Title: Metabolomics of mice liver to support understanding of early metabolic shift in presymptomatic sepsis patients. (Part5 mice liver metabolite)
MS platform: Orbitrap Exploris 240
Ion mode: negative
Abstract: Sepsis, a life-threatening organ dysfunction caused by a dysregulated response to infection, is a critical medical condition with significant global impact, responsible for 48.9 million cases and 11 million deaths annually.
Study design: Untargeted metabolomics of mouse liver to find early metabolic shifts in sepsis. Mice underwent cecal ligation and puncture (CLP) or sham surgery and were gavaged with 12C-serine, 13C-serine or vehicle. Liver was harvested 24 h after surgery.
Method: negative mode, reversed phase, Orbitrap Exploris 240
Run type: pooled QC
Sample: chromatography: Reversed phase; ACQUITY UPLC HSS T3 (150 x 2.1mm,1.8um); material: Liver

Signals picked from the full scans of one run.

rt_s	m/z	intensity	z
275	308.125	2.0e5	-
275	295.094	1.5e5	-
276	281.114	1.7e5	-
276	187.109	6.3e4	-
276	455.972	5.7e4	-
276	229.039	3.5e4	-
277	407.052	2.4e5	1
277	111.020	2.1e5	-
277	475.205	2.1e5	-
277	488.917	1.7e5	-
277	383.990	1.7e5	-
277	136.863	1.6e5	-
277	331.036	1.5e5	-
277	371.921	1.5e5	-
277	302.045	1.4e5	-
277	390.933	1.2e5	1
277	332.958	1.1e5	-
277	110.025	1.1e5	-
277	407.898	1.0e5	-
277	365.932	9.7e4	-
277	410.975	9.3e4	-
277	244.060	7.9e4	-
277	311.050	7.1e4	-
277	437.967	6.8e4	-
277	385.989	6.7e4	-
277	445.943	6.0e4	-
277	334.955	6.0e4	-
277	375.961	5.9e4	-
277	427.938	5.7e4	-
277	153.030	5.5e4	-
277	423.047	5.3e4	-
277	442.912	4.8e4	-
277	478.889	4.2e4	-
277	110.976	4.0e4	-
277	126.905	3.8e4	-
277	409.014	3.8e4	-
277	500.918	3.7e4	-
277	219.081	2.4e5	-
277	347.110	1.2e5	-
277	231.099	9.5e4	-
277	487.908	6.6e4	-
277	400.962	4.7e4	-
277	211.109	4.5e4	-
279	276.102	8.2e4	-
280	440.038	6.4e4	-
281	403.068	1.4e5	-
281	358.071	9.7e4	-
281	493.242	9.6e4	-
281	360.071	5.9e4	-
281	98.907	3.8e4	-
281	134.988	8.9e4	-
281	258.916	6.7e4	-
281	203.906	4.7e4	-
282	580.274	1.7e5	1
282	231.871	9.4e4	-
282	453.786	5.1e4	-
282	297.827	4.2e4	-
282	263.071	3.8e4	-
283	247.962	4.0e4	-
283	157.872	2.6e5	-
283	258.182	1.5e5	-
283	304.151	8.3e4	-
283	178.880	4.5e4	-
283	228.960	4.4e4	-
284	229.874	2.4e5	-
284	161.046	1.6e5	-
284	249.934	6.3e4	-
284	159.869	6.3e4	-
284	201.088	6.1e4	-
284	265.851	5.7e4	-
285	249.091	1.4e5	-
285	285.909	3.7e4	-
286	292.167	2.5e5	1
286	376.057	2.0e5	-
286	366.029	1.8e5	-
286	187.109	1.6e5	-
286	357.997	1.6e5	-
286	331.060	8.7e4	-
286	368.025	6.1e4	-
286	333.060	5.9e4	-
286	204.897	5.5e4	-
286	321.031	4.5e4	-
286	250.884	4.3e4	-
286	316.151	3.8e4	-
286	136.910	2.6e5	-
286	128.878	2.0e5	-
286	187.861	1.9e5	-
286	189.858	1.3e5	-
286	197.890	9.3e4	-
286	153.900	9.1e4	-
286	138.907	8.1e4	-
286	149.887	7.6e4	-
286	328.828	5.2e4	-
286	210.885	5.1e4	-
286	130.875	4.1e4	-
287	210.867	4.0e4	-
288	301.131	1.2e5	1
288	231.099	6.0e4	-
288	274.141	4.5e4	-
288	461.909	1.6e5	-
